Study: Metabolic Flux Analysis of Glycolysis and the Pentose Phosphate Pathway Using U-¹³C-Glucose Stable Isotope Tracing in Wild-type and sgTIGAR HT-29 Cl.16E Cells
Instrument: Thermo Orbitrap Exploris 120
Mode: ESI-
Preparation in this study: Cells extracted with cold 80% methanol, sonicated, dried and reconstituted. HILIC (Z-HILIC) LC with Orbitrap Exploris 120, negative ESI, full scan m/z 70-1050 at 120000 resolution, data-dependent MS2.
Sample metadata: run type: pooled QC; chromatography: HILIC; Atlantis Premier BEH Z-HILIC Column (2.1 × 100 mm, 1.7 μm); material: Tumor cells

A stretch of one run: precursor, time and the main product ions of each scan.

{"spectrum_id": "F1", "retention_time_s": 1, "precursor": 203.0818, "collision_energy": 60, "masses": [59.0139, 61.9886, 129.1367, 160.2062, 201.0711], "heights": [999, 316, 220, 196, 904]}

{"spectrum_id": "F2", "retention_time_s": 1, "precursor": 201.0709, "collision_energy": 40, "masses": [59.0138, 116.9288, 123.9757, 201.0711], "heights": [999, 55, 37, 135]}

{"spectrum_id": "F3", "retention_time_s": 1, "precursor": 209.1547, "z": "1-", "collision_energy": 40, "masses": [59.0139, 112.8452, 121.0297, 146.9204, 164.9315, 166.9107, 182.9420, 184.9210, 201.0715, 202.0788, 203.0867, 209.1547], "heights": [65, 52, 142, 67, 145, 148, 66, 180, 227, 999, 799, 673]}

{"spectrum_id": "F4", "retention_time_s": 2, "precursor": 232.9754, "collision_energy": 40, "masses": [59.0139, 188.9857, 201.0699, 202.0788, 203.0866, 214.9141, 232.9752], "heights": [999, 89, 23, 129, 105, 29, 47]}

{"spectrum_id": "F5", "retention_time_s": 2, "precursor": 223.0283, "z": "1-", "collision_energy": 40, "masses": [61.9886, 67.0209, 74.9909, 93.0017, 123.9024, 125.8998, 142.9665, 149.0096, 150.0094, 201.0717, 202.0562, 202.0788, 203.0866, 207.9977], "heights": [96, 55, 250, 65, 227, 282, 47, 89, 109, 240, 80, 999, 894, 69]}

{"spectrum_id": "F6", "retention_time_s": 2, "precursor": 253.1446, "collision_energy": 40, "masses": [154.1841, 201.0721, 202.0788, 203.0864, 209.1558], "heights": [49, 220, 999, 706, 272]}

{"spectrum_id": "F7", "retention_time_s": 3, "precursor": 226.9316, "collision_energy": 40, "masses": [99.1159, 106.1099, 126.9052, 128.9218, 145.0993, 201.0715, 202.0788, 203.0872], "heights": [47, 55, 127, 51, 58, 219, 999, 901]}

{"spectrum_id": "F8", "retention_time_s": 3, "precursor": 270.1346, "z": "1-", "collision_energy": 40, "masses": [72.0838, 101.0615, 138.0691, 139.0772, 183.0683, 201.0709, 202.0788, 203.0865, 211.7815, 227.9333, 248.8914, 270.1356], "heights": [50, 53, 81, 63, 51, 162, 999, 794, 52, 105, 53, 92]}

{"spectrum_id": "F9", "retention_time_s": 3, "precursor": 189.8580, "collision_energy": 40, "masses": [61.9883, 143.8650, 161.8757, 189.8582], "heights": [185, 999, 315, 129]}

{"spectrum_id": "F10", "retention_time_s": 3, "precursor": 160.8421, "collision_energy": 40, "masses": [59.0719, 66.0098, 84.9307, 116.9285, 118.0160, 142.9254, 145.0264, 160.8422], "heights": [17, 28, 23, 108, 54, 32, 42, 999]}

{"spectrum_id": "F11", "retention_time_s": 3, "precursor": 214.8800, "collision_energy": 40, "masses": [61.9884, 122.8942, 168.8871, 186.8978, 201.0714, 202.0788, 203.0866, 214.8782], "heights": [177, 999, 105, 605, 73, 304, 280, 24]}

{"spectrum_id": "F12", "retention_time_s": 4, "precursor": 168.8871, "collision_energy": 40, "masses": [61.9884, 122.8942], "heights": [136, 999]}

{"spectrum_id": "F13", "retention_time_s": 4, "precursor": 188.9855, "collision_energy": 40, "masses": [59.0139, 61.9886, 62.0903, 142.8691, 143.8652], "heights": [999, 155, 70, 172, 162]}

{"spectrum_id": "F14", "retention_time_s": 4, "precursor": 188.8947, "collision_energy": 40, "masses": [59.0139, 61.9885, 142.8688, 143.8647, 160.8797], "heights": [999, 185, 245, 94, 101]}

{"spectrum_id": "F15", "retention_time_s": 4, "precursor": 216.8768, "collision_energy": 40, "masses": [59.0138, 61.9883, 124.8913, 170.8860, 174.9931, 188.8945, 201.0706, 202.0788, 203.0868], "heights": [854, 291, 837, 100, 291, 509, 181, 999, 834]}

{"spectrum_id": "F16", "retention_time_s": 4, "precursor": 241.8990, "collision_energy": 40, "masses": [61.9885, 103.9202, 149.9133, 167.9228, 195.9061, 201.0707, 202.0788, 203.0866, 213.9169, 225.1494], "heights": [178, 896, 358, 46, 175, 159, 999, 932, 196, 84]}

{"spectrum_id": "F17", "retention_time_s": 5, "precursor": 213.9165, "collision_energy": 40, "masses": [61.9886, 177.9034, 179.8369, 198.0445, 201.0715, 202.0788, 203.0873], "heights": [148, 82, 33, 46, 195, 999, 689]}

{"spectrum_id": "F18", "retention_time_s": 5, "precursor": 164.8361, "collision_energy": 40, "masses": [67.0302, 149.0103, 164.8362], "heights": [158, 182, 999]}

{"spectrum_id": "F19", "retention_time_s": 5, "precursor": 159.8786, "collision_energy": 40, "masses": [54.9088, 61.9883, 66.0097, 116.9285, 117.0211, 118.0160, 133.0268, 141.8682], "heights": [97, 556, 116, 119, 102, 146, 999, 147]}

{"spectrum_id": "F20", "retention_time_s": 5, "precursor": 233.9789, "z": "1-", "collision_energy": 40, "masses": [59.0138, 60.0172, 173.0679, 187.8154, 189.9884, 201.0703, 202.0788, 203.0864, 205.8259, 233.9791], "heights": [866, 245, 35, 54, 89, 198, 999, 686, 51, 41]}

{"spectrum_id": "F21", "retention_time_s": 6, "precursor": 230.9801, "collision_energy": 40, "masses": [52.0767, 59.0139, 64.0814, 119.8952, 165.9711, 186.9897, 201.0721, 202.0788, 203.0865], "heights": [40, 841, 36, 35, 36, 82, 182, 999, 714]}

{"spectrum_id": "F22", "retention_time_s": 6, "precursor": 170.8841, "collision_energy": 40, "masses": [61.9885, 124.8914], "heights": [137, 999]}

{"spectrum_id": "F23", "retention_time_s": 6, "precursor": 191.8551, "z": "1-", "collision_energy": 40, "masses": [61.9885, 97.0253, 142.8992, 145.8624, 163.8734], "heights": [264, 69, 67, 999, 238]}

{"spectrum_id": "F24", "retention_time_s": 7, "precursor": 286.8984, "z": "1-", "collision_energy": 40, "masses": [84.9325, 97.0532, 201.0715, 202.0788, 203.0867, 224.8982, 226.8780, 242.9081, 286.8945], "heights": [31, 36, 205, 999, 777, 121, 93, 67, 94]}

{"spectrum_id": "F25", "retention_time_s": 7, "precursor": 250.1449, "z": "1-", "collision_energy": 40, "masses": [61.9883, 89.8931, 145.9685, 201.0713, 202.0788, 203.0869, 250.1453], "heights": [93, 32, 28, 236, 999, 817, 435]}

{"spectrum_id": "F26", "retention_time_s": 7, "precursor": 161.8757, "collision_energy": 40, "masses": [52.9566, 61.9886, 65.8055, 68.8043, 127.3672, 137.6365], "heights": [354, 999, 450, 346, 406, 388]}

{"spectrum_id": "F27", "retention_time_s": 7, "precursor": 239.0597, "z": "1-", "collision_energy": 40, "masses": [59.0139, 61.9885, 74.9909, 91.0221, 93.0016, 149.0100, 201.0715, 202.0788, 203.0869, 206.9981, 223.0284], "heights": [39, 45, 57, 109, 47, 33, 108, 430, 292, 30, 999]}

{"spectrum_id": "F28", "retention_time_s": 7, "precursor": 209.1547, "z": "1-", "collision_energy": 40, "masses": [59.0139, 121.0298, 146.9210, 148.9003, 164.9303, 166.9105, 182.9419, 184.9211, 190.8980, 201.0712, 202.0581, 202.0788, 203.0523, 203.0869, 209.1546], "heights": [108, 119, 67, 44, 291, 304, 159, 384, 32, 231, 23, 999, 33, 711, 405]}

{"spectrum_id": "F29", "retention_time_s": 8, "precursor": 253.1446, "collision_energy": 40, "masses": [136.0992, 201.0711, 202.0788, 203.0870, 209.1553], "heights": [31, 205, 999, 884, 221]}

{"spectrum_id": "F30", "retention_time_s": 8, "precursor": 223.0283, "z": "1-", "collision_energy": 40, "masses": [61.9886, 74.9908, 75.9902, 93.0013, 103.9874, 149.0102, 150.0094, 201.0716, 202.0788, 203.0868, 207.9981], "heights": [38, 164, 41, 78, 34, 60, 74, 294, 999, 819, 67]}

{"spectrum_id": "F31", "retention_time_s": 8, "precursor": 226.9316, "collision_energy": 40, "masses": [52.9551, 80.9217, 126.9053, 145.0986, 157.1853, 176.0211, 201.0714, 202.0556, 202.0788, 203.0866], "heights": [34, 33, 36, 44, 33, 34, 168, 68, 999, 834]}

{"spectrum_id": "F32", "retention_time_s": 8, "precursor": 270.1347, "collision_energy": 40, "masses": [51.0430, 139.9396, 143.9475, 201.0720, 202.0788, 203.0868, 211.1614, 216.9973, 227.9342, 270.1360], "heights": [31, 32, 35, 191, 999, 812, 31, 27, 62, 107]}

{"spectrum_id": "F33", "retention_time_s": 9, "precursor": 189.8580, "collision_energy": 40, "masses": [59.0370, 61.9883, 143.8652, 161.8757, 189.8578], "heights": [21, 264, 999, 597, 158]}

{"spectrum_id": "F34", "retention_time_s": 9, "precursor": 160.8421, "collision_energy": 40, "masses": [66.0097, 116.9284, 118.0166, 118.0581, 145.0272, 160.8422], "heights": [89, 190, 59, 26, 83, 999]}

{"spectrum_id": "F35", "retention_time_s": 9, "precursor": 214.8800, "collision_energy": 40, "masses": [61.9884, 122.8943, 144.9155, 168.8872, 186.8978, 201.0711, 202.0788, 203.0871, 214.8794], "heights": [176, 999, 27, 58, 662, 222, 714, 562, 50]}

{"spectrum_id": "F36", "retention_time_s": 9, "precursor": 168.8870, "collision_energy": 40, "masses": [61.9883, 122.8942], "heights": [138, 999]}

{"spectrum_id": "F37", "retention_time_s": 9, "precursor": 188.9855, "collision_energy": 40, "masses": [59.0139, 142.8690, 143.8651, 145.9641, 185.1093], "heights": [999, 227, 152, 104, 93]}

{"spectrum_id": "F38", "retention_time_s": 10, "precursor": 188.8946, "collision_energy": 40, "masses": [59.0139, 142.8697, 143.8652, 151.1742], "heights": [999, 156, 143, 134]}

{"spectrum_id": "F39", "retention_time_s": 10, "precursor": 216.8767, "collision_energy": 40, "masses": [59.0139, 61.9884, 124.8913, 170.8868, 174.9925, 188.8948, 201.0712, 202.0548, 202.0788, 203.0869], "heights": [674, 165, 394, 84, 191, 212, 199, 28, 999, 739]}

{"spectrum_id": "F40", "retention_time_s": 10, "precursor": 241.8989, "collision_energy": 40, "masses": [61.9885, 103.9202, 139.9823, 149.9137, 195.9071, 201.0711, 202.0788, 203.0865, 213.9174, 225.1489, 226.0279], "heights": [80, 319, 32, 121, 46, 186, 999, 769, 134, 35, 28]}

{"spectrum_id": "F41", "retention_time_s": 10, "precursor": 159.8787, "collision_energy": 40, "masses": [61.9885, 66.0100, 115.1559, 116.9287, 118.0159, 133.0271, 135.1264], "heights": [288, 204, 95, 199, 146, 999, 84]}

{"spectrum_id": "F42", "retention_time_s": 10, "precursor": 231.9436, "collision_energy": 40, "masses": [59.0138, 61.9883, 139.9191, 146.9657, 185.8184, 201.0714, 202.0788, 203.0861], "heights": [264, 466, 26, 149, 64, 202, 999, 719]}

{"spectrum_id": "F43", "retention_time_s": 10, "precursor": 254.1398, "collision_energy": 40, "masses": [95.9756, 128.0928, 167.0719, 180.0675, 186.9733, 201.0713, 202.0571, 202.0788, 203.0869, 210.1578, 254.1409], "heights": [34, 29, 87, 173, 30, 231, 34, 999, 765, 39, 117]}

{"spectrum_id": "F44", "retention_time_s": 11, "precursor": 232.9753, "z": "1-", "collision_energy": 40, "masses": [59.0139, 188.9854, 201.0717, 202.0788, 203.0865, 214.9138, 232.9754], "heights": [999, 80, 36, 195, 168, 26, 59]}

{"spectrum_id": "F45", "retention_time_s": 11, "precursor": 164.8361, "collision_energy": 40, "masses": [67.0303, 121.1508, 149.0100, 164.8368], "heights": [119, 123, 310, 999]}

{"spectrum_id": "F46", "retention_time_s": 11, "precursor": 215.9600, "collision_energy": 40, "masses": [61.9885, 99.1075, 123.8946, 177.9029, 201.0721, 202.0788, 203.0869], "heights": [79, 26, 47, 37, 186, 999, 684]}

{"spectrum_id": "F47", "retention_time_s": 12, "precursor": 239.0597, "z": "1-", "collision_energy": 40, "masses": [59.0139, 61.9885, 74.9908, 91.0222, 93.0016, 149.0101, 201.0719, 202.0788, 202.1028, 203.0868, 222.9995, 223.0284, 223.0565], "heights": [43, 27, 56, 96, 58, 35, 107, 487, 29, 388, 23, 999, 33]}

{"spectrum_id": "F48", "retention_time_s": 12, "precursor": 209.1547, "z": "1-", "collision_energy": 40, "masses": [59.0140, 61.9881, 120.0224, 121.0298, 146.9210, 148.9702, 164.9315, 166.9101, 182.9417, 184.9217, 201.0721, 202.0788, 202.1028, 203.0869, 209.1547], "heights": [55, 26, 31, 66, 30, 28, 82, 121, 74, 107, 167, 999, 47, 746, 337]}

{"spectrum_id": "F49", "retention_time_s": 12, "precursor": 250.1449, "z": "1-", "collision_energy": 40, "masses": [61.9885, 201.0717, 202.0788, 203.0867, 214.1705, 250.1451], "heights": [90, 253, 999, 786, 25, 508]}

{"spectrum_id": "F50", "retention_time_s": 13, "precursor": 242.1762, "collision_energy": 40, "masses": [61.9886, 103.9203, 149.9132, 195.9967, 201.0715, 202.0788, 203.0867, 213.9169, 226.0267, 242.1772], "heights": [81, 166, 75, 31, 251, 999, 808, 70, 27, 118]}

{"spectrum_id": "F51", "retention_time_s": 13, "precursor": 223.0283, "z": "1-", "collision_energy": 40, "masses": [61.9883, 74.9908, 75.9905, 149.0101, 150.0098, 166.8894, 201.0472, 201.0711, 202.0788, 202.9767, 203.0870, 207.9982], "heights": [32, 124, 33, 47, 75, 26, 31, 248, 999, 31, 820, 42]}
